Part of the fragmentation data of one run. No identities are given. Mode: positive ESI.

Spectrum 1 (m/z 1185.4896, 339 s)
117.072:83 131.088:93 141.064:83 179.082:85 287.168:100 443.255:95 765.345:280 885.395:95 886.381:99 945.421:235 946.416:108 1005.439:104 1006.424:118 1065.450:160 1067.462:130 1125.477:150 1182.542:130 1185.494:999

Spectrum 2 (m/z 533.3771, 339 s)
97.063:85 107.088:81 152.115:139 155.100:98 159.121:81 163.111:78 211.069:78 215.156:105 239.102:81 257.936:78 301.679:81 334.169:85 357.266:88 378.152:95 409.739:91 433.260:98 531.354:311 533.378:999

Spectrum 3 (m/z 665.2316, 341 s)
152.069:100 156.086:93 165.127:86 252.139:96 267.088:86 313.851:90 333.170:103 335.107:100 337.105:324 338.107:148 351.118:999 352.127:251 455.280:165 523.190:93 562.162:93 662.377:313 663.336:245 663.394:200

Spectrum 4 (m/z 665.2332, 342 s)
115.072:50 125.102:59 133.069:50 145.103:53 179.109:64 224.122:55 241.161:53 337.103:898 338.108:140 351.118:999 352.119:211 353.122:67 365.133:57 629.396:55 662.383:59 663.287:55 663.355:55 663.392:59

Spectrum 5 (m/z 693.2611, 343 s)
147.079:68 155.102:73 290.994:79 351.118:653 352.118:197 365.135:999 366.136:244 367.098:92 367.138:79 499.174:73 522.017:76 540.812:76 573.282:71 659.395:73 673.436:76 691.393:136 691.440:123 691.457:100

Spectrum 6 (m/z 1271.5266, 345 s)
129.071:110 219.113:117 285.158:105 529.285:115 851.390:120 971.425:153 972.422:124 1031.444:239 1091.457:335 1092.453:129 1151.474:368 1152.503:143 1153.482:115 1211.500:306 1212.508:282 1213.503:160 1267.593:115 1271.534:999

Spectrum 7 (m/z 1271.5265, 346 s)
245.131:74 649.333:100 731.334:74 791.357:93 911.394:130 973.419:75 1031.446:133 1032.461:161 1091.469:170 1092.464:103 1151.475:300 1152.501:75 1154.495:84 1211.515:93 1212.520:123 1267.575:100 1268.588:110 1271.531:999

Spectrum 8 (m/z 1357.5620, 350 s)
161.091:69 197.128:69 303.207:66 359.206:66 1057.461:90 1058.450:64 1177.497:145 1178.512:174 1237.516:227 1238.537:160 1239.522:122 1297.543:335 1298.546:190 1299.551:93 1352.618:76 1353.624:81 1355.625:76 1357.565:999

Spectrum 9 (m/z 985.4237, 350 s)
105.069:134 119.085:165 145.097:153 167.080:130 197.125:161 211.145:165 221.123:138 233.132:161 276.181:145 303.210:193 363.229:205 641.333:161 725.374:173 745.349:150 865.395:224 904.410:161 981.479:153 985.425:999

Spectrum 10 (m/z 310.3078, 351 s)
105.036:61 118.882:61 147.115:64 149.099:75 165.126:73 175.142:64 195.133:64 200.993:64 224.104:67 247.206:70 253.182:81 275.196:102 280.304:90 291.195:145 292.298:116 302.128:64 308.223:145 310.310:999

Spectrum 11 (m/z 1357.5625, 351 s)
117.067:99 143.084:104 676.351:129 937.414:185 939.443:104 997.447:117 1117.483:170 1177.499:205 1179.513:114 1237.528:175 1238.526:150 1239.496:119 1297.545:279 1298.539:370 1299.549:99 1354.608:195 1355.616:94 1357.565:999

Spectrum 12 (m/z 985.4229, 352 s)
117.073:76 119.085:81 129.066:85 131.086:146 143.081:139 171.113:78 173.096:98 193.094:72 229.126:87 255.137:87 303.162:87 363.230:118 505.246:91 625.298:87 904.428:85 905.429:111 983.404:111 985.424:999

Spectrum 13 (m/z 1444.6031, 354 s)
142.071:155 191.101:140 581.320:135 621.361:175 821.441:155 963.450:145 1203.458:135 1204.504:225 1263.535:310 1264.544:165 1323.550:245 1324.573:380 1383.589:540 1384.591:674 1385.578:170 1387.580:150 1440.636:175 1444.590:999

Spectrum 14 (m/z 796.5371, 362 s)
114.108:45 121.063:72 133.085:66 147.078:41 198.098:41 227.125:53 233.185:68 277.220:53 283.166:41 287.020:44 309.195:42 379.224:39 446.730:44 455.263:54 591.304:53 706.343:41 779.498:74 796.535:999

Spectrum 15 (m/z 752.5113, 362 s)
109.100:67 147.086:48 149.096:53 163.078:60 193.104:60 233.186:91 234.200:58 284.124:46 365.136:81 431.176:55 455.231:46 507.806:46 543.256:55 544.777:46 735.489:134 736.478:50 750.446:53 752.512:999

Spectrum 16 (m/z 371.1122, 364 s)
105.033:999 106.037:108 163.073:889 164.078:137 191.013:61 209.025:45 235.001:42 253.016:89 253.169:33 265.010:50 273.021:34 293.033:74 295.047:70 309.092:55 317.017:40 368.140:45 369.119:86 371.113:657

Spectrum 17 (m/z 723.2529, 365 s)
128.067:15 164.075:18 223.119:15 223.149:17 227.128:24 259.166:16 378.268:18 381.108:999 382.112:282 383.109:128 384.110:24 388.675:16 415.240:18 550.252:18 555.258:17 587.199:16 637.793:17 703.416:18

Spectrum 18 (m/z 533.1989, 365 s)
105.032:181 106.036:25 160.989:13 163.074:141 179.001:22 295.084:15 301.109:23 341.069:21 362.127:999 363.130:140 364.123:33 381.099:92 382.102:23 399.111:126 400.114:22 503.137:142 504.139:58 521.147:45

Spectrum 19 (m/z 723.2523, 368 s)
155.126:14 163.077:28 210.114:16 235.178:20 297.201:17 335.151:27 381.109:999 381.237:15 382.111:275 382.191:14 382.670:16 383.108:160 384.110:26 415.227:19 426.212:16 465.719:14 567.913:15 705.391:24

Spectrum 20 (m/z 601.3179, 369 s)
101.059:34 105.066:41 111.043:152 113.043:31 129.056:39 155.099:33 163.072:47 201.109:217 202.118:54 239.131:38 261.109:49 298.188:30 364.138:44 365.133:207 422.730:29 429.719:30 432.209:38 601.322:999

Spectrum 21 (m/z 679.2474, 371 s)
109.101:12 151.075:12 189.124:12 289.176:13 337.103:375 337.207:18 338.108:88 338.201:15 339.112:21 365.136:999 366.138:184 367.142:27 433.305:22 455.310:12 629.424:14 646.458:16 659.404:12 661.426:13

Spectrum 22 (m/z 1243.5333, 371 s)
91.048:108 286.162:93 441.266:121 459.287:118 562.318:136 766.377:90 883.409:254 885.430:108 943.440:114 944.438:96 1063.468:235 1064.467:155 1123.484:204 1124.499:186 1183.522:136 1184.521:108 1239.603:114 1243.535:999

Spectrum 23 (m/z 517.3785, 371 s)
125.094:683 139.113:433 177.091:666 178.094:516 213.119:433 227.126:915 240.131:433 307.170:433 311.259:666 321.117:566 343.166:400 380.689:466 437.354:449 481.354:999 483.336:599 499.363:899 515.284:449 515.380:799

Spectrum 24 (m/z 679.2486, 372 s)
107.084:33 145.101:21 243.100:34 245.125:22 319.190:24 337.103:495 338.105:121 338.193:22 339.113:50 352.192:26 365.134:999 366.138:253 367.139:76 379.201:24 633.287:31 641.451:29 676.435:26 677.424:24

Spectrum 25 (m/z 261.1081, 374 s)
136.121:56 139.111:78 147.114:128 150.980:56 161.133:64 181.054:84 207.142:64 215.159:64 219.046:64 225.147:117 232.097:61 237.112:59 241.109:56 245.224:131 248.312:59 259.059:61 259.101:61 261.108:999

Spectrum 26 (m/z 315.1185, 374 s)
105.033:444 107.036:54 140.109:54 149.059:999 150.060:187 151.071:67 159.016:54 167.178:57 177.087:168 181.019:64 231.213:57 245.225:86 263.246:54 265.252:57 281.244:81 295.120:57 295.222:67 313.159:96

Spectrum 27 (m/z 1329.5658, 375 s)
119.082:122 232.118:110 369.206:107 588.344:97 909.432:101 1029.479:132 1089.476:182 1149.495:145 1150.501:207 1209.538:182 1210.533:390 1212.534:107 1269.569:308 1270.562:289 1271.529:154 1325.605:101 1326.617:166 1329.570:999

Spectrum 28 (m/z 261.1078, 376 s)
105.071:85 110.069:78 117.008:74 123.112:92 124.080:78 125.098:74 127.079:85 128.112:85 131.083:155 142.022:92 145.984:81 149.138:85 169.125:78 208.177:78 217.009:74 220.204:81 245.231:118 261.108:999

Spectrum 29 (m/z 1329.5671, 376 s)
123.121:100 222.134:96 467.305:210 969.488:124 1029.482:152 1089.476:145 1149.509:110 1151.504:117 1209.537:417 1210.522:193 1269.550:320 1270.538:227 1271.566:100 1324.598:100 1325.616:152 1326.659:107 1327.559:141 1329.576:999

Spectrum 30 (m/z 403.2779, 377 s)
105.034:83 119.086:80 121.104:80 169.009:76 177.127:76 223.069:83 245.070:90 251.070:83 253.185:80 255.243:83 261.050:80 264.094:83 297.083:83 299.312:83 363.115:90 374.166:80 382.127:116 403.281:999

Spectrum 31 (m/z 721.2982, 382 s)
107.089:67 278.163:65 285.160:62 309.206:86 339.240:91 365.135:652 366.139:89 373.205:65 379.149:999 380.152:280 381.167:96 415.236:79 423.305:69 553.350:69 593.777:67 705.480:81 706.460:86 719.297:77

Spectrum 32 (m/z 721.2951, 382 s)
105.033:123 111.042:96 121.065:85 129.054:91 133.086:96 177.089:128 365.134:999 366.139:286 377.194:105 379.148:892 380.153:235 381.156:94 577.306:107 578.308:89 705.459:98 706.479:98 718.418:85 718.464:98

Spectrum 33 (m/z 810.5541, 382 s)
119.085:108 127.106:72 129.070:86 149.097:97 177.121:83 191.142:67 193.124:67 247.205:128 251.086:67 258.947:69 296.101:72 317.266:69 378.261:69 379.813:67 729.406:86 793.522:189 794.521:111 810.553:999

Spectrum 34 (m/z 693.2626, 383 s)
153.095:77 167.114:83 169.104:100 241.100:75 277.222:86 337.103:399 379.150:999 380.151:177 381.160:91 417.206:75 532.205:80 655.447:80 658.418:75 659.433:94 672.444:83 675.443:86 688.094:75 691.443:113

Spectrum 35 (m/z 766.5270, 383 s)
128.064:57 130.163:57 133.084:127 151.110:53 177.127:51 203.144:57 220.125:51 247.209:178 353.193:64 365.134:76 373.166:53 685.384:55 749.507:114 750.510:53 751.513:64 763.328:61 763.433:53 766.529:999

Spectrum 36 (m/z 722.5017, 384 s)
131.071:44 177.090:49 178.097:51 201.111:42 221.135:44 265.160:42 291.228:54 365.134:280 366.139:112 377.195:101 379.150:499 380.154:176 401.219:62 577.306:44 705.339:50 705.475:148 706.475:75 722.504:999

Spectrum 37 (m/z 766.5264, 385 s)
121.071:102 135.081:165 161.095:106 174.137:110 189.097:102 193.132:148 197.131:110 247.206:144 287.205:127 379.157:203 556.783:114 564.352:119 571.291:106 579.332:110 747.457:178 749.505:152 763.446:123 766.534:999

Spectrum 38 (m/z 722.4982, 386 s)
109.100:123 177.086:170 184.074:149 243.154:128 257.107:149 319.345:119 365.133:561 366.142:306 367.131:149 379.149:999 380.152:357 381.102:174 382.110:140 529.324:128 689.449:128 705.411:145 705.469:153 722.505:714

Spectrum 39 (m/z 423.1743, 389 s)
109.097:92 133.082:94 149.130:65 177.108:78 185.043:70 193.124:67 205.141:65 221.137:78 248.080:67 260.122:70 309.086:70 317.075:73 371.222:65 376.754:89 407.306:67 420.276:137 421.283:127 423.176:999

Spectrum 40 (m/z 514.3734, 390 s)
126.103:66 133.084:125 177.111:93 245.135:75 333.189:67 414.758:135 417.240:75 497.346:118 499.218:64 505.862:490 506.367:301 506.868:129 508.341:149 508.847:108 509.338:77 512.322:285 512.816:123 514.375:999

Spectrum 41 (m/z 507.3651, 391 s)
133.083:149 177.111:229 183.214:82 252.161:105 309.181:108 315.283:82 339.712:85 406.750:211 414.765:199 415.257:132 472.796:105 498.855:372 499.355:179 499.860:85 501.337:223 505.296:179 505.863:480 507.366:999

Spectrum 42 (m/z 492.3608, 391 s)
133.083:185 221.135:172 241.133:94 310.665:94 384.231:120 392.743:172 395.227:179 450.790:130 483.846:983 484.353:579 484.857:120 485.374:140 486.324:540 486.832:244 490.312:378 490.368:166 490.807:221 492.360:999

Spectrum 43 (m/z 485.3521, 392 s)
141.110:237 265.162:296 276.158:195 392.738:224 395.211:203 449.326:190 465.373:207 466.383:262 476.335:195 476.839:728 477.346:322 479.314:372 479.825:203 482.405:690 483.334:199 483.404:296 483.851:792 485.347:999

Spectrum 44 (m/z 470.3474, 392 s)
133.085:85 177.110:76 362.218:76 370.733:225 373.708:104 397.240:81 453.320:71 454.326:111 461.835:999 462.335:436 462.834:150 464.312:422 464.819:175 465.297:66 468.292:216 468.377:133 468.799:223 470.348:697

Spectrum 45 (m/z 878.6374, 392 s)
133.084:44 147.108:25 163.073:31 189.127:21 200.146:24 211.072:21 265.167:35 368.198:21 393.190:21 446.272:25 488.966:22 527.967:21 530.688:23 844.860:23 861.613:84 862.609:75 874.448:25 878.641:999

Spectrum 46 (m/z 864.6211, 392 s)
119.080:49 133.082:49 221.139:95 271.260:75 309.191:55 353.214:61 495.338:53 671.579:55 677.341:63 679.416:131 791.848:51 827.561:51 847.599:190 848.603:85 849.582:63 861.615:164 862.614:75 864.624:999

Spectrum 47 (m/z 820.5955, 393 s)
100.122:21 133.085:31 177.050:21 177.112:81 219.115:26 221.131:22 258.256:21 265.164:22 269.149:21 271.266:26 417.172:29 470.218:22 485.300:34 803.571:70 804.576:22 817.387:59 817.582:101 820.598:999

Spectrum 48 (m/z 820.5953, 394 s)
153.090:44 177.113:112 193.124:49 221.135:58 235.175:51 261.210:61 265.158:59 365.132:44 423.254:54 423.299:46 475.246:47 503.322:46 635.386:56 663.309:56 803.563:90 817.595:107 818.600:105 820.598:999

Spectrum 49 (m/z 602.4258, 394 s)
133.085:163 177.109:123 233.078:257 234.081:55 261.106:87 337.099:53 365.131:426 366.142:51 377.213:55 381.089:91 412.370:45 479.165:82 593.917:124 594.414:111 596.388:79 596.442:53 600.455:53 602.428:999

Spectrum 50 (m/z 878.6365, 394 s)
117.092:28 133.085:43 203.071:28 227.123:38 239.076:34 243.995:28 305.108:28 315.292:42 323.172:33 427.144:31 589.633:29 644.806:29 840.364:42 861.612:57 862.612:55 875.560:38 876.629:31 878.638:999

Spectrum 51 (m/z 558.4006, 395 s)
133.086:110 163.073:49 177.109:60 227.131:53 271.269:36 274.178:36 458.789:30 459.284:31 507.369:31 549.887:210 550.042:29 550.389:221 550.889:46 552.363:58 552.864:43 555.433:33 556.381:46 558.403:999

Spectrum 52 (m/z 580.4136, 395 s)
133.085:143 134.087:57 155.096:48 267.156:45 361.126:140 362.127:59 365.131:50 560.250:48 571.903:175 572.407:156 572.902:102 573.407:52 574.379:53 574.883:85 577.337:58 577.413:66 578.410:79 580.415:999

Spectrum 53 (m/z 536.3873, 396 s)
133.084:136 177.109:65 221.140:48 289.167:37 295.690:66 375.189:44 428.261:60 436.777:69 437.773:40 527.879:336 528.380:261 528.876:87 530.359:144 530.851:114 531.359:62 531.857:49 533.386:80 536.390:999

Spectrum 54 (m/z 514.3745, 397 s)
102.066:63 133.084:134 406.247:98 414.761:126 415.258:130 417.238:69 417.734:58 495.333:64 495.382:98 496.386:49 505.860:698 506.364:390 506.865:143 508.340:264 508.835:192 509.349:55 512.415:228 514.377:999

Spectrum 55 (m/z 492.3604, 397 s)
133.084:129 177.112:64 221.138:65 243.154:39 384.236:78 392.748:184 393.244:44 395.226:140 395.728:49 483.849:797 484.348:247 484.855:121 485.351:46 486.326:214 486.826:179 487.331:64 489.372:46 492.362:999

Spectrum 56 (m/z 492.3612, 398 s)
102.067:53 124.075:58 133.084:207 233.063:50 331.174:50 384.235:85 392.747:139 395.223:124 475.332:54 483.850:747 484.350:520 484.855:131 485.348:76 485.863:58 486.328:378 486.828:315 487.321:65 492.363:999

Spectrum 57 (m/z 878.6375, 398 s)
133.085:30 177.109:37 183.207:14 219.141:11 221.137:16 265.157:21 271.263:13 315.286:22 485.291:13 573.354:12 603.287:12 679.394:21 705.418:14 781.521:17 782.512:14 861.615:48 862.614:28 878.639:999

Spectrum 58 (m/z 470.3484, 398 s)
133.085:87 221.135:179 362.221:244 362.729:89 370.736:227 371.238:138 373.212:310 373.718:89 451.363:937 452.368:205 461.834:999 462.337:789 462.839:216 464.313:442 464.820:279 465.318:81 468.387:981 470.349:824

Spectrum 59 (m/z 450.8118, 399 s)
133.084:234 177.111:198 199.127:117 221.137:144 340.208:161 348.719:237 351.199:409 351.702:215 362.219:204 439.821:629 440.325:673 440.823:232 442.300:846 442.801:407 443.302:181 448.336:307 448.836:509 450.812:999

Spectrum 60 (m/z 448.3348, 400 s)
133.086:122 221.136:116 265.164:148 340.212:295 348.722:297 349.219:148 351.198:327 351.696:124 377.221:92 431.317:173 439.820:879 440.327:470 440.826:146 441.322:92 442.300:999 442.799:357 445.351:169 448.338:558

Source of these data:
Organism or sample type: Homo sapiens
Instrument: maXis
Material: skin swab
Project: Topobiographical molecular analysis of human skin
